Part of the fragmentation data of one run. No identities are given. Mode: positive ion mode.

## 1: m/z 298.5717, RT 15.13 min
Strong (over 50%): 135.048, 241.053, 243.210, 263.084 | Medium (10 to 50%): 144.991, 187.178, 268.241, 270.147, 271.239 | Weak (up to 10%): 237.891, 279.706

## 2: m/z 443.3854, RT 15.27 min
Strong (over 50%): 247.216, 261.067, 385.120, 425.293, 441.298 | Medium (10 to 50%): 306.790, 311.263, 341.256, 367.272, 383.239, 385.280, 399.321, 423.331, 424.207

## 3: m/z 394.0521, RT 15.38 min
Strong (over 50%): 134.098 | Medium (10 to 50%): 173.087, 322.203, 323.232 | Weak (up to 10%): 135.128, 171.058, 174.103, 213.084, 252.135, 267.121, 268.135, 282.219, 324.256, 375.294

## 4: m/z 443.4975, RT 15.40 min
Strong (over 50%): 247.081, 261.089, 385.239, 399.315, 424.338, 425.418, 427.292 | Medium (10 to 50%): 175.054, 228.968, 311.347, 399.038, 407.186, 416.059, 426.340

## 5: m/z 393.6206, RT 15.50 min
Strong (over 50%): 268.137 | Medium (10 to 50%): 267.146, 269.116, 335.277 | Weak (up to 10%): 199.077, 211.113, 225.131, 251.129, 265.167, 270.112, 283.191, 291.181, 309.183, 375.238

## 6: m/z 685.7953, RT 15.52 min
Strong (over 50%): 301.303, 357.192, 403.179, 429.142, 468.303, 515.202, 527.366, 564.741, 625.742, 640.431, 666.899, 683.249 | Medium (10 to 50%): 352.803, 431.209

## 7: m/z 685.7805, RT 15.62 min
Strong (over 50%): 683.308 | Medium (10 to 50%): 365.900, 414.254, 427.169, 428.959, 515.179, 558.210, 598.216, 630.147, 640.323, 664.865, 679.515, 680.438, 681.500

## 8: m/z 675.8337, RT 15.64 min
Strong (over 50%): 336.127, 350.138, 419.178, 638.361 | Medium (10 to 50%): 337.152, 463.212, 481.301, 541.242, 549.338, 563.153, 563.417, 564.307, 656.525, 657.342

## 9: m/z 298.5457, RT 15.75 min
Strong (over 50%): 189.147, 227.052, 254.147, 256.209, 268.272, 280.147 | Medium (10 to 50%): 228.990, 229.924, 252.801, 253.181, 278.019 | Weak (up to 10%): 243.062

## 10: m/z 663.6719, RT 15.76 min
Strong (over 50%): 551.264, 607.315 | Medium (10 to 50%): 495.237, 496.235, 552.275, 608.259 | Weak (up to 10%): 336.130, 449.194, 497.290, 543.353, 549.243, 551.773, 553.257, 608.442

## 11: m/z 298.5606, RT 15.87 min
Strong (over 50%): 156.053, 180.146, 240.178, 283.118 | Medium (10 to 50%): 239.164, 256.178 | Weak (up to 10%): 111.114

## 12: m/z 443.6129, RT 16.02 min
Strong (over 50%): 261.052, 311.281, 399.212, 427.279 | Medium (10 to 50%): 189.126, 229.140, 367.251, 383.094, 384.358, 385.332, 385.961, 386.274, 397.202, 426.226

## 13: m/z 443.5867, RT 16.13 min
Strong (over 50%): 306.822, 311.259, 317.175, 385.290, 397.206, 399.312, 427.264 | Medium (10 to 50%): 188.941, 261.080, 271.089, 343.098, 382.250, 424.319, 441.270

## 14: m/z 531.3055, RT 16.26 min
Strong (over 50%): 349.124, 515.216, 529.348 | Medium (10 to 50%): 321.206, 347.109, 411.272, 435.219, 471.297, 473.289, 485.180, 487.357, 493.353, 513.360, 514.442

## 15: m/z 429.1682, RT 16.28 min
Strong (over 50%): 311.275 | Medium (10 to 50%): 301.065, 309.263, 310.250, 315.013, 371.254, 372.245, 409.260, 410.346, 412.282, 427.356 | Weak (up to 10%): 324.331, 394.171, 411.278

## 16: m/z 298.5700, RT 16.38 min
Strong (over 50%): 213.991, 279.193 | Medium (10 to 50%): 158.151, 212.210, 254.272, 268.236, 269.024, 280.155 | Weak (up to 10%): 111.125, 199.141, 219.239

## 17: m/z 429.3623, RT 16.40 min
Strong (over 50%): 311.286 | Medium (10 to 50%): 261.052, 301.091, 309.265, 371.240, 410.299 | Weak (up to 10%): 147.095, 302.030, 310.312, 324.389, 342.197, 387.354, 409.239, 427.237

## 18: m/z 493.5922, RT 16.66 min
Strong (over 50%): 381.226 | Medium (10 to 50%): 382.170, 449.301, 475.358, 476.360 | Weak (up to 10%): 269.119, 339.211, 425.075, 431.418, 434.221, 434.470, 462.438, 474.459, 477.168

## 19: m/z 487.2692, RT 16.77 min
Strong (over 50%): 305.071, 429.283 | Medium (10 to 50%): 259.088, 264.185, 276.038, 315.161, 441.141, 442.229, 443.271, 467.381, 469.293, 470.295, 471.404, 485.312

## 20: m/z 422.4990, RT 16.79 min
Strong (over 50%): 336.255 | Medium (10 to 50%): 134.083, 148.127, 322.208, 337.246 | Weak (up to 10%): 146.946, 195.080, 296.232, 321.144, 323.293, 338.244, 350.240, 351.194, 377.301

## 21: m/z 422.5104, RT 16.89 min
Strong (over 50%): 336.253 | Medium (10 to 50%): 337.238, 350.244 | Weak (up to 10%): 134.092, 148.103, 195.140, 296.233, 321.084, 322.264, 323.264, 338.210, 351.261, 364.239, 377.244

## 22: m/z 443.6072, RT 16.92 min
Strong (over 50%): 261.094, 385.310 | Medium (10 to 50%): 161.102, 203.200, 226.994, 275.136, 275.861, 284.834, 382.316, 383.323, 386.174, 399.177, 401.300, 424.363

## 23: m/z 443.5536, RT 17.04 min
Strong (over 50%): 261.126, 311.303, 385.206, 399.195, 426.210 | Medium (10 to 50%): 149.084, 275.028, 345.133, 357.100, 384.302, 386.023, 397.202, 424.353, 441.297

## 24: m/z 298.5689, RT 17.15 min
Strong (over 50%): 167.022, 212.084, 252.890, 253.276, 268.272 | Medium (10 to 50%): 202.959, 251.115, 253.090, 281.147 | Weak (up to 10%): 280.111

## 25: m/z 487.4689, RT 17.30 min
Strong (over 50%): 305.107, 429.226, 469.292, 471.328, 485.307 | Medium (10 to 50%): 264.141, 303.082, 306.087, 319.062, 367.301, 377.278, 431.236, 441.169, 470.376

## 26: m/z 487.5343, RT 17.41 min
Strong (over 50%): 305.038, 429.314, 471.283 | Medium (10 to 50%): 264.082, 278.069, 315.187, 319.081, 338.929, 352.710, 368.254, 373.123, 428.464, 441.189, 470.370

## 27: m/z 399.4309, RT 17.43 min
Strong (over 50%): 299.104, 311.250 | Medium (10 to 50%): 131.122, 199.025, 281.191, 296.243, 300.240, 314.190, 339.109, 339.323, 341.210, 380.174, 381.287, 397.298

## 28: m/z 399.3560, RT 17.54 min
Strong (over 50%): 217.052, 296.275, 299.064, 311.274 | Medium (10 to 50%): 146.995, 199.020, 281.928, 320.154, 341.167, 353.204, 380.302, 382.348, 383.118, 397.216

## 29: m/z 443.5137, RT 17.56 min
Strong (over 50%): 261.060, 306.776, 311.242, 325.317, 330.144, 384.315, 385.242, 398.282, 399.241, 400.239, 425.352, 427.285 | Medium (10 to 50%): 397.266, 424.111

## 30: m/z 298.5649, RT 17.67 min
Strong (over 50%): 203.209, 250.992, 267.961, 270.147, 279.178 | Medium (10 to 50%): 111.116, 154.896, 179.994, 185.960, 240.959, 252.803, 268.835, 276.709, 280.003

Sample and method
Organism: Fungi
Mass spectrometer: amaZon X
Study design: Crude extracts of many fungal strains isolated from plant root endosphere were profiled by UPLC-ESI-MS/MS for chemotaxonomy. Each run is a different strain in pure culture.
Preparation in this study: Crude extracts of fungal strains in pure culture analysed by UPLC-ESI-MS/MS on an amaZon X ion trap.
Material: crude extract of pure fungal culture
Method: UPLC-ESI-MS/MS, amaZon X
Setting: root endosphere isolate
Data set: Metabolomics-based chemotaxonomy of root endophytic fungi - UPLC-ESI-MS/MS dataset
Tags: Endophytes, Fungi
